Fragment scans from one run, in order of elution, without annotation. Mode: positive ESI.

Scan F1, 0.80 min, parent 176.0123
mz_values = [97.005, 149.023, 157.999, 158.956, 168.969, 176.015]
intensity_values = [14.8, 19.4, 34.2, 15.6, 17.9, 100.0]

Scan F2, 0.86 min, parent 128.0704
mz_values = [111.041, 128.068]
intensity_values = [34.3, 100.0]

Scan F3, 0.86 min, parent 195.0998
mz_values = [134.092, 135.047, 149.007, 163.031, 163.074, 172.039]
intensity_values = [45.7, 100.0, 57.4, 75.5, 42.6, 69.1]

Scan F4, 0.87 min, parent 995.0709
mz_values = [157.089, 192.037, 229.915, 238.955, 545.953, 565.967, 677.987, 789.995, 922.009, 923.015]
intensity_values = [9.7, 13.5, 10.1, 8.0, 11.4, 15.9, 11.2, 21.7, 100.0, 14.0]

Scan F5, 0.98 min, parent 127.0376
mz_values = [109.032, 127.037]
intensity_values = [23.8, 100.0]

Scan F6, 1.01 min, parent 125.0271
mz_values = [84.962, 102.971, 114.024]
intensity_values = [100.0, 100.0, 35.9]

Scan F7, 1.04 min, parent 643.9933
mz_values = [331.346, 374.067, 388.954, 445.216, 464.107, 468.861, 537.894, 553.125, 553.833]
intensity_values = [61.8, 74.6, 100.0, 78.2, 56.3, 40.0, 81.8, 61.8, 69.1]

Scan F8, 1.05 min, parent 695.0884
mz_values = [245.934, 269.988, 274.938, 304.977, 351.963, 540.009, 558.039, 622.027, 623.022, 623.087]
intensity_values = [15.6, 13.1, 17.4, 19.4, 13.9, 19.8, 12.9, 100.0, 15.1, 12.4]

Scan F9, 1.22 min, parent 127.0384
mz_values = [84.960, 115.976, 116.966, 127.037]
intensity_values = [12.8, 5.5, 23.8, 100.0]

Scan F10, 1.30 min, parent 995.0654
mz_values = [247.931, 319.976, 321.924, 331.696, 341.923, 454.936, 789.989, 791.989, 922.016, 923.000]
intensity_values = [10.9, 9.8, 16.2, 11.1, 11.2, 13.5, 9.8, 11.2, 100.0, 26.4]

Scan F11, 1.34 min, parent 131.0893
mz_values = [86.096, 122.012]
intensity_values = [100.0, 26.0]

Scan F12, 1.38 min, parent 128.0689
mz_values = [99.080, 110.052, 128.072]
intensity_values = [41.1, 21.7, 100.0]

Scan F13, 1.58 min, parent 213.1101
mz_values = [154.083, 162.007, 185.025, 194.960, 213.110]
intensity_values = [20.9, 17.0, 25.2, 26.5, 100.0]

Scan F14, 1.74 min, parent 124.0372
mz_values = [118.581, 124.040]
intensity_values = [7.0, 100.0]

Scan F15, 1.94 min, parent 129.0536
mz_values = [128.069, 129.023, 129.059]
intensity_values = [100.0, 43.9, 38.9]

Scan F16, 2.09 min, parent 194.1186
mz_values = [117.098, 135.043, 138.054, 141.976, 163.039, 172.011, 194.119]
intensity_values = [9.6, 7.6, 11.0, 10.7, 5.4, 7.9, 100.0]

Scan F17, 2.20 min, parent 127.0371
mz_values = [84.952, 98.061, 109.030, 127.040]
intensity_values = [5.6, 15.3, 10.2, 100.0]

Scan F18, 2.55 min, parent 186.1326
mz_values = [100.072, 135.011, 140.103, 145.106, 146.105, 158.962, 163.113, 167.139, 181.127, 186.129]
intensity_values = [11.9, 15.1, 14.9, 23.6, 14.2, 11.3, 82.9, 19.1, 27.7, 100.0]

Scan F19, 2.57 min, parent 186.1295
mz_values = [95.020, 115.007, 119.948, 125.030, 127.090, 163.114, 164.125, 169.083, 181.125, 186.130]
intensity_values = [12.9, 9.7, 9.5, 15.1, 11.9, 100.0, 10.0, 11.4, 14.0, 68.9]

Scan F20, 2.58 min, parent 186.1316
mz_values = [99.061, 118.939, 143.091, 161.956, 163.117, 164.114, 168.969, 169.119, 181.128, 186.133]
intensity_values = [21.0, 24.0, 36.3, 15.4, 100.0, 31.1, 23.6, 14.6, 16.5, 57.3]

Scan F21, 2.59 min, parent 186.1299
mz_values = [94.028, 145.105, 163.116, 177.013, 181.123, 181.952, 182.117, 182.212, 186.132]
intensity_values = [23.2, 24.3, 100.0, 23.2, 73.8, 16.9, 15.4, 5.2, 67.4]

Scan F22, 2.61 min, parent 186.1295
mz_values = [77.003, 84.960, 145.121, 146.966, 161.095, 162.002, 163.116, 181.123, 181.947, 186.130]
intensity_values = [11.9, 11.3, 11.5, 10.6, 8.8, 15.5, 100.0, 30.6, 11.9, 51.1]

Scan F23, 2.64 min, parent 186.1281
mz_values = [75.026, 99.061, 103.058, 127.089, 157.100, 163.124, 168.106, 169.156, 181.123, 186.132]
intensity_values = [24.9, 18.9, 26.9, 21.3, 28.9, 16.5, 5.2, 25.7, 36.9, 100.0]

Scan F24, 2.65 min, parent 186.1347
mz_values = [127.078, 127.096, 145.111, 145.956, 159.009, 163.116, 181.015, 181.122, 181.948]
intensity_values = [8.6, 11.6, 9.5, 4.0, 6.8, 100.0, 5.0, 12.6, 8.1]

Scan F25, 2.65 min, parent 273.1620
mz_values = [107.071, 169.087, 209.952, 211.007, 216.991, 235.007, 245.038, 250.933, 251.093, 255.188]
intensity_values = [64.7, 100.0, 43.1, 44.0, 45.7, 65.5, 53.5, 60.4, 44.8, 47.4]

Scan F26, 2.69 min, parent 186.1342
mz_values = [97.975, 107.053, 127.091, 142.083, 163.115, 164.116, 168.090, 171.142, 181.128, 182.129]
intensity_values = [12.4, 9.7, 16.5, 8.7, 100.0, 36.6, 8.4, 9.0, 50.0, 8.6]

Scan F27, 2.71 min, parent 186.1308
mz_values = [93.036, 99.063, 113.064, 120.055, 127.096, 145.110, 163.114, 174.055, 181.125, 186.128]
intensity_values = [19.4, 14.8, 16.7, 14.2, 16.7, 21.8, 100.0, 15.1, 72.6, 61.3]

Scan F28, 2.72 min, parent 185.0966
mz_values = [87.062, 100.019, 121.065, 144.917, 145.103, 146.109, 163.114, 168.150, 181.121, 181.956]
intensity_values = [27.1, 35.8, 22.6, 20.6, 26.3, 27.6, 100.0, 22.6, 62.2, 23.0]

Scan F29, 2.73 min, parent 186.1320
mz_values = [79.022, 83.090, 107.053, 145.101, 161.096, 163.117, 171.102, 181.124, 182.128, 186.129]
intensity_values = [9.7, 10.3, 21.7, 16.4, 10.3, 100.0, 9.7, 44.0, 9.3, 69.5]

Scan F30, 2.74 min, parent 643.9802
mz_values = [241.053, 290.932, 309.838, 321.916, 344.964, 365.113, 483.000, 496.941, 499.333, 517.185]
intensity_values = [62.9, 80.7, 100.0, 91.9, 58.1, 77.4, 82.2, 58.1, 93.6, 96.7]

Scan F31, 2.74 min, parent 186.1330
mz_values = [75.025, 109.068, 114.954, 124.089, 125.093, 127.100, 163.114, 163.147, 181.122, 186.131]
intensity_values = [7.0, 7.3, 9.3, 10.9, 6.9, 10.2, 100.0, 7.3, 13.4, 78.0]

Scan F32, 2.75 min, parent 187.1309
mz_values = [75.024, 121.071, 145.103, 159.005, 163.115, 164.117, 170.116, 181.124, 181.952, 182.952]
intensity_values = [6.8, 8.7, 29.6, 7.0, 100.0, 12.1, 7.8, 21.4, 15.8, 6.8]

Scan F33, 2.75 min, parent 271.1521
mz_values = [151.112, 197.080, 204.020, 247.015, 249.105, 255.118, 268.973, 269.245, 271.152]
intensity_values = [29.5, 22.9, 16.7, 19.4, 5.3, 21.1, 11.9, 24.2, 100.0]

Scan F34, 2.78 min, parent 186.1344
mz_values = [101.058, 107.056, 151.111, 159.967, 163.113, 164.124, 179.040, 181.123, 181.949, 186.131]
intensity_values = [9.3, 12.4, 7.1, 8.4, 100.0, 11.2, 7.2, 43.1, 13.2, 67.6]

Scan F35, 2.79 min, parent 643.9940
mz_values = [179.012, 207.051, 242.863, 271.138, 324.976, 327.010, 365.819, 380.144, 499.038, 528.846]
intensity_values = [69.4, 100.0, 93.6, 66.2, 50.0, 67.7, 54.8, 56.5, 85.5, 64.5]

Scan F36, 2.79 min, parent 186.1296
mz_values = [91.054, 127.093, 145.106, 153.898, 163.117, 164.832, 181.058, 181.131, 182.103, 186.130]
intensity_values = [13.6, 20.0, 7.9, 7.1, 100.0, 4.8, 10.4, 18.0, 10.4, 79.8]

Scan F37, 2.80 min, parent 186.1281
mz_values = [107.052, 116.009, 121.069, 127.091, 143.139, 145.104, 163.112, 164.117, 181.125, 186.130]
intensity_values = [6.0, 7.7, 8.7, 6.3, 6.4, 8.7, 77.3, 13.2, 45.8, 100.0]

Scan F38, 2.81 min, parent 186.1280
mz_values = [93.033, 109.074, 136.992, 145.109, 145.928, 162.005, 163.116, 181.128, 181.951, 186.130]
intensity_values = [9.6, 8.1, 8.0, 15.4, 8.0, 8.7, 100.0, 57.9, 11.2, 79.8]

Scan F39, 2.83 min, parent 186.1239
mz_values = [84.963, 107.051, 139.077, 140.993, 144.001, 145.103, 163.116, 164.119, 181.128, 181.956]
intensity_values = [5.7, 4.5, 8.8, 5.1, 6.0, 12.1, 100.0, 12.1, 34.3, 9.6]

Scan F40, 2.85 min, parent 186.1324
mz_values = [93.035, 99.062, 112.986, 127.093, 153.947, 163.113, 164.116, 181.127, 183.131, 186.133]
intensity_values = [14.1, 7.6, 9.3, 19.0, 8.4, 91.9, 22.9, 34.5, 9.6, 100.0]

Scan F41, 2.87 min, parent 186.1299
mz_values = [97.043, 102.969, 145.103, 163.089, 163.117, 165.115, 169.065, 181.127, 181.953, 186.129]
intensity_values = [18.8, 10.4, 9.3, 12.0, 80.7, 8.6, 10.7, 46.1, 15.0, 100.0]

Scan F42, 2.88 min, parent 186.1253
mz_values = [81.000, 93.037, 99.063, 114.971, 127.095, 143.999, 145.104, 163.113, 170.089, 181.126]
intensity_values = [14.5, 13.1, 20.7, 11.0, 19.8, 9.4, 17.0, 100.0, 10.2, 41.0]

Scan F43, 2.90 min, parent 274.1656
mz_values = [121.100, 238.126, 239.140, 245.058, 252.958, 253.097, 253.985, 256.233, 257.131, 257.241]
intensity_values = [60.0, 67.2, 38.4, 85.6, 19.2, 100.0, 36.8, 22.4, 34.4, 36.0]

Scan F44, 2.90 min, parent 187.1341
mz_values = [95.017, 99.063, 126.060, 145.106, 159.008, 163.115, 164.115, 181.126, 182.123, 187.135]
intensity_values = [9.9, 13.0, 11.0, 17.7, 8.0, 100.0, 18.1, 56.0, 8.2, 4.8]

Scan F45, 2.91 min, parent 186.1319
mz_values = [121.066, 127.003, 127.093, 128.094, 143.083, 145.103, 163.116, 181.123, 182.125, 186.130]
intensity_values = [12.7, 11.1, 10.7, 11.9, 9.1, 18.0, 75.2, 32.1, 11.6, 100.0]

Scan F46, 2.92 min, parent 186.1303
mz_values = [127.097, 145.106, 163.116, 164.120, 165.110, 181.122, 182.121, 186.129]
intensity_values = [7.4, 20.2, 100.0, 30.2, 7.0, 18.1, 5.7, 58.3]

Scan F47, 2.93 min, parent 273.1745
mz_values = [113.061, 191.027, 193.124, 230.140, 239.128, 248.984, 251.088, 256.191, 257.142, 260.081]
intensity_values = [55.4, 61.5, 45.4, 26.9, 26.9, 64.6, 37.7, 43.8, 100.0, 40.8]

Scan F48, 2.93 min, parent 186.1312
mz_values = [114.976, 125.055, 127.096, 128.096, 145.105, 163.115, 164.111, 165.116, 181.128, 186.130]
intensity_values = [12.8, 13.4, 26.7, 22.4, 30.2, 100.0, 13.0, 11.5, 48.6, 85.5]

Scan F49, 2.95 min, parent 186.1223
mz_values = [79.023, 82.947, 95.023, 119.949, 127.069, 127.095, 145.103, 163.114, 164.116, 181.126]
intensity_values = [8.2, 11.9, 7.3, 9.1, 9.9, 24.1, 9.3, 100.0, 26.1, 29.6]

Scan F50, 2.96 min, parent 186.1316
mz_values = [99.064, 145.104, 146.109, 161.102, 163.113, 170.106, 181.123, 181.953, 182.126, 186.128]
intensity_values = [8.5, 9.6, 9.4, 7.0, 100.0, 7.2, 28.3, 6.0, 13.5, 80.4]

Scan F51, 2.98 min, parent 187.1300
mz_values = [89.041, 108.054, 145.102, 146.100, 163.115, 164.116, 181.125, 181.952, 183.120, 187.127]
intensity_values = [4.4, 4.5, 8.5, 3.6, 100.0, 24.5, 30.6, 5.3, 3.9, 5.9]

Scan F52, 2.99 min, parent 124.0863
mz_values = [123.056, 123.087, 124.034, 124.087]
intensity_values = [4.6, 23.1, 100.0, 52.1]

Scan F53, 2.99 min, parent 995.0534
mz_values = [211.053, 274.858, 484.840, 532.056, 676.760, 767.281, 867.155, 898.870, 922.011, 923.013]
intensity_values = [7.4, 5.9, 10.8, 6.1, 5.4, 5.5, 5.9, 5.9, 100.0, 22.3]

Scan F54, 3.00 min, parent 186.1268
mz_values = [117.074, 126.035, 127.092, 130.047, 145.109, 163.116, 164.116, 181.121, 182.123, 186.128]
intensity_values = [7.5, 7.3, 24.2, 5.4, 6.4, 100.0, 12.5, 15.0, 13.0, 49.3]

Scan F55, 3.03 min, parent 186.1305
mz_values = [75.026, 93.065, 117.988, 120.981, 145.105, 148.076, 163.114, 164.116, 181.122, 186.131]
intensity_values = [6.3, 5.9, 5.9, 5.8, 12.5, 5.9, 100.0, 12.7, 27.5, 69.4]

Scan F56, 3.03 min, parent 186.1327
mz_values = [97.050, 125.029, 137.087, 145.103, 159.003, 163.114, 164.117, 165.125, 181.124, 186.131]
intensity_values = [4.6, 4.6, 4.3, 9.4, 6.0, 100.0, 13.4, 5.3, 26.5, 64.9]

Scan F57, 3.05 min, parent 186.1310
mz_values = [99.066, 113.061, 113.971, 127.090, 145.105, 163.115, 163.935, 164.116, 181.126, 186.129]
intensity_values = [7.0, 7.5, 7.5, 9.3, 17.7, 100.0, 8.0, 12.2, 32.0, 65.2]

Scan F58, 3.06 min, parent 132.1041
mz_values = [86.098, 97.992, 132.102]
intensity_values = [36.0, 9.3, 100.0]

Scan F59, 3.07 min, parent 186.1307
mz_values = [79.019, 107.057, 121.065, 127.091, 128.091, 145.106, 163.115, 164.115, 181.123, 186.131]
intensity_values = [3.6, 5.4, 3.7, 6.7, 4.0, 10.8, 100.0, 5.4, 52.4, 82.5]

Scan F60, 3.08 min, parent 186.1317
mz_values = [99.063, 117.076, 127.092, 145.104, 146.101, 163.114, 164.113, 181.123, 182.122, 186.129]
intensity_values = [4.7, 3.4, 8.1, 21.6, 4.0, 100.0, 13.1, 31.0, 3.6, 87.5]

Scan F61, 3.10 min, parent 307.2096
mz_values = [171.016, 171.108, 180.095, 195.116, 213.119, 231.160, 255.060, 255.091, 271.143, 307.212]
intensity_values = [56.1, 22.8, 18.1, 17.7, 14.7, 17.7, 18.5, 25.9, 12.1, 100.0]

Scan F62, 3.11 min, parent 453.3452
mz_values = [100.106, 188.917, 190.998, 210.145, 260.973, 318.933, 358.085, 376.087, 435.332, 453.343]
intensity_values = [8.6, 14.4, 12.4, 16.2, 15.5, 8.8, 11.2, 11.7, 27.9, 100.0]

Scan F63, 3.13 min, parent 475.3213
mz_values = [125.033, 208.859, 243.127, 381.200, 390.212, 397.140, 457.030, 472.211, 473.299, 475.320]
intensity_values = [30.1, 13.0, 19.1, 16.3, 16.3, 26.0, 15.9, 17.9, 16.7, 100.0]

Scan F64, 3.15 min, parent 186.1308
mz_values = [127.093, 145.103, 146.104, 163.115, 163.940, 164.117, 169.079, 181.126, 182.128, 186.130]
intensity_values = [20.2, 28.4, 7.3, 100.0, 5.3, 9.3, 4.8, 36.3, 9.8, 72.9]

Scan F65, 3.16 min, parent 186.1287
mz_values = [79.021, 111.049, 127.095, 128.096, 145.103, 163.115, 164.118, 181.124, 182.133, 186.130]
intensity_values = [4.6, 4.1, 8.6, 5.4, 9.5, 100.0, 5.8, 40.8, 5.7, 68.2]

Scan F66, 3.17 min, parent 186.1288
mz_values = [75.027, 93.034, 109.101, 127.096, 145.105, 163.114, 164.118, 181.127, 182.128, 186.131]
intensity_values = [5.2, 4.9, 3.9, 10.1, 16.5, 100.0, 9.3, 37.8, 8.5, 81.3]

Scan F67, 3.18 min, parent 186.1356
mz_values = [95.015, 95.030, 99.061, 127.092, 145.102, 163.116, 164.116, 181.123, 182.136, 186.132]
intensity_values = [10.0, 6.3, 5.5, 10.9, 15.4, 100.0, 12.2, 27.5, 4.8, 93.7]

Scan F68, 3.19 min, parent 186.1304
mz_values = [101.083, 127.094, 142.120, 145.102, 163.116, 164.113, 181.122, 181.945, 183.123, 186.130]
intensity_values = [3.2, 3.8, 3.3, 5.4, 100.0, 10.7, 32.3, 3.6, 3.1, 83.4]

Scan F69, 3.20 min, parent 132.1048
mz_values = [86.092, 87.102, 89.032, 113.955, 132.102]
intensity_values = [15.4, 18.3, 12.8, 11.7, 100.0]

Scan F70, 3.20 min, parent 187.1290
mz_values = [93.037, 107.054, 127.094, 143.082, 145.106, 151.114, 158.010, 163.113, 164.113, 181.129]
intensity_values = [6.2, 11.6, 6.1, 6.4, 19.7, 5.4, 6.1, 100.0, 18.0, 13.2]

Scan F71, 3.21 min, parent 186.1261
mz_values = [95.017, 127.091, 145.105, 147.094, 163.115, 164.111, 177.022, 181.126, 182.126, 186.130]
intensity_values = [13.9, 21.3, 35.2, 8.4, 100.0, 14.6, 7.6, 31.8, 6.5, 86.6]

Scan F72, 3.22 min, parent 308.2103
mz_values = [85.053, 152.987, 169.086, 171.011, 173.128, 175.133, 218.038, 239.108, 239.238, 257.078]
intensity_values = [81.5, 45.6, 55.4, 90.2, 61.9, 50.0, 50.0, 100.0, 55.4, 48.9]

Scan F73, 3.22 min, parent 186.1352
mz_values = [79.021, 117.075, 127.093, 163.114, 164.118, 165.114, 181.125, 183.130, 186.132]
intensity_values = [6.0, 5.7, 8.4, 91.0, 14.1, 3.8, 23.2, 4.2, 100.0]

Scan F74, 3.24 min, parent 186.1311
mz_values = [97.062, 107.052, 116.074, 127.095, 145.105, 163.116, 164.117, 169.090, 181.126, 186.131]
intensity_values = [4.4, 4.0, 4.9, 8.8, 21.8, 100.0, 20.0, 5.0, 24.2, 70.2]

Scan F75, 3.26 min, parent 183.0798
mz_values = [95.053, 97.968, 107.081, 141.957, 143.091, 159.966, 160.073, 161.098, 169.026, 179.109]
intensity_values = [13.2, 12.4, 14.0, 20.1, 16.5, 56.3, 17.8, 100.0, 20.6, 20.8]

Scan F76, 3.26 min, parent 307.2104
mz_values = [88.046, 102.064, 111.086, 171.014, 179.041, 237.100, 239.108, 265.071, 305.194, 307.212]
intensity_values = [9.4, 9.4, 9.2, 15.7, 10.4, 8.4, 11.7, 11.3, 15.2, 100.0]

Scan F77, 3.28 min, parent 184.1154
mz_values = [77.005, 95.017, 127.092, 145.106, 155.053, 161.099, 162.100, 163.116, 179.109, 184.115]
intensity_values = [6.7, 11.0, 12.0, 7.6, 7.2, 43.4, 19.5, 52.3, 11.3, 100.0]

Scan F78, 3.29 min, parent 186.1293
mz_values = [93.044, 107.053, 127.095, 145.105, 146.107, 163.114, 164.116, 181.124, 182.124, 186.130]
intensity_values = [3.0, 4.5, 11.2, 12.2, 4.1, 100.0, 9.1, 21.9, 9.8, 50.2]

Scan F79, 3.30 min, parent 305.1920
mz_values = [109.100, 117.086, 149.018, 161.094, 171.014, 206.941, 223.119, 243.114, 253.068, 265.073]
intensity_values = [46.0, 54.9, 45.2, 62.1, 100.0, 52.4, 45.2, 55.7, 41.9, 50.8]

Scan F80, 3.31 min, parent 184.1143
mz_values = [97.016, 115.979, 127.092, 145.091, 161.097, 163.112, 178.988, 179.111, 181.130, 184.115]
intensity_values = [9.5, 10.4, 9.5, 10.1, 71.3, 22.2, 8.7, 21.5, 9.1, 100.0]

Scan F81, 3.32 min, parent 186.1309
mz_values = [75.026, 97.014, 145.103, 161.097, 162.101, 163.115, 164.116, 181.124, 182.136, 186.130]
intensity_values = [2.3, 2.4, 16.9, 3.8, 4.0, 100.0, 15.1, 23.9, 3.3, 70.6]

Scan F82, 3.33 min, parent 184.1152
mz_values = [95.017, 113.964, 127.076, 130.085, 143.088, 161.101, 162.100, 163.117, 181.121, 184.116]
intensity_values = [20.1, 14.4, 11.4, 10.5, 19.9, 90.0, 13.1, 50.8, 13.6, 100.0]

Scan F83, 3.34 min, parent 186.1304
mz_values = [75.026, 93.034, 145.103, 163.114, 164.116, 181.127, 182.128, 186.131]
intensity_values = [2.2, 5.1, 9.3, 100.0, 6.0, 32.1, 6.7, 80.4]

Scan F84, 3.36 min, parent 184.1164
mz_values = [79.022, 95.014, 114.965, 159.969, 161.099, 163.115, 179.110, 180.119, 181.125, 184.115]
intensity_values = [9.4, 14.9, 8.2, 11.5, 68.9, 69.5, 50.7, 8.3, 12.2, 100.0]

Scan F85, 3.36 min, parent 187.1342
mz_values = [93.037, 108.055, 127.096, 145.106, 163.116, 164.115, 181.125, 182.129, 183.124, 187.132]
intensity_values = [5.5, 3.6, 4.8, 6.1, 100.0, 6.8, 28.6, 4.1, 4.3, 10.5]

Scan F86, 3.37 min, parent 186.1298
mz_values = [112.988, 126.033, 127.092, 145.109, 162.100, 163.114, 164.117, 181.129, 182.128, 186.132]
intensity_values = [2.5, 2.6, 6.2, 5.0, 3.9, 100.0, 13.4, 18.4, 3.4, 60.0]

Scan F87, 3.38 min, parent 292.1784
mz_values = [87.043, 99.045, 101.062, 115.074, 173.010, 173.120, 191.026, 206.048, 259.129, 275.261]
intensity_values = [33.3, 41.7, 38.9, 100.0, 44.4, 24.6, 29.4, 30.2, 21.8, 27.4]

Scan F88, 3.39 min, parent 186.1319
mz_values = [79.020, 107.056, 145.104, 153.060, 162.097, 163.115, 164.120, 181.126, 182.129, 186.130]
intensity_values = [4.6, 3.9, 11.3, 4.5, 5.2, 100.0, 5.8, 25.9, 3.7, 59.2]

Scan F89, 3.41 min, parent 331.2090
mz_values = [133.058, 183.209, 223.125, 239.106, 285.036, 300.126, 307.214, 315.187, 329.184, 331.212]
intensity_values = [18.0, 11.9, 18.9, 11.9, 12.3, 15.3, 65.1, 12.6, 13.0, 100.0]

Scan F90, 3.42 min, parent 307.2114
mz_values = [86.098, 117.091, 121.017, 171.015, 172.007, 195.038, 223.117, 239.111, 305.192, 307.214]
intensity_values = [7.5, 7.2, 15.1, 15.9, 7.4, 8.3, 16.1, 20.3, 13.9, 100.0]

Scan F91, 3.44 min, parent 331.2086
mz_values = [137.091, 171.015, 213.102, 239.119, 247.133, 285.016, 307.221, 323.057, 329.192, 331.212]
intensity_values = [5.1, 11.8, 5.8, 4.8, 4.6, 5.6, 9.0, 5.1, 13.1, 100.0]

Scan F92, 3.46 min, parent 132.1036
mz_values = [86.095, 86.166, 86.271, 113.964, 132.102]
intensity_values = [64.1, 5.6, 6.5, 11.1, 100.0]

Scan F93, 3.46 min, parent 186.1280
mz_values = [99.061, 127.093, 145.104, 146.105, 162.098, 163.114, 164.112, 181.128, 182.129, 186.130]
intensity_values = [4.8, 9.0, 22.3, 4.0, 4.1, 100.0, 6.5, 42.8, 5.7, 87.5]

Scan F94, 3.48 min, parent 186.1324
mz_values = [99.063, 127.095, 145.102, 146.107, 163.115, 164.115, 165.122, 181.124, 182.126, 186.131]
intensity_values = [3.8, 5.8, 8.6, 4.6, 100.0, 8.6, 2.9, 27.7, 5.9, 90.5]

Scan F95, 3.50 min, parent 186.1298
mz_values = [121.065, 127.093, 145.105, 146.107, 163.115, 164.115, 181.125, 186.131]
intensity_values = [3.2, 6.2, 10.2, 2.0, 100.0, 13.4, 33.3, 78.9]

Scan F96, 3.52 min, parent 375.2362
mz_values = [133.085, 157.080, 183.101, 210.854, 319.114, 335.298, 356.014, 357.204, 373.186, 375.232]
intensity_values = [14.8, 25.7, 13.7, 15.5, 14.0, 13.7, 14.2, 23.1, 16.6, 100.0]

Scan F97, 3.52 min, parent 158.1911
mz_values = [109.101, 114.970, 158.189]
intensity_values = [27.4, 16.1, 100.0]

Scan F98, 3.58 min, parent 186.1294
mz_values = [93.037, 99.065, 127.093, 145.105, 163.114, 164.118, 165.123, 181.127, 182.127, 186.130]
intensity_values = [6.4, 3.0, 9.4, 14.7, 100.0, 9.5, 2.9, 34.3, 6.4, 81.2]

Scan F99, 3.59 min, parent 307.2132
mz_values = [87.043, 121.012, 137.009, 153.002, 171.011, 223.105, 224.118, 239.118, 305.201, 307.211]
intensity_values = [6.8, 6.7, 14.1, 5.9, 36.9, 7.6, 7.5, 14.1, 6.2, 100.0]

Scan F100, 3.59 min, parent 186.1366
mz_values = [127.092, 145.103, 163.114, 164.117, 181.125, 182.127]
intensity_values = [10.0, 10.0, 100.0, 11.9, 29.7, 2.3]

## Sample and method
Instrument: maXis
This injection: run type: blank
Study: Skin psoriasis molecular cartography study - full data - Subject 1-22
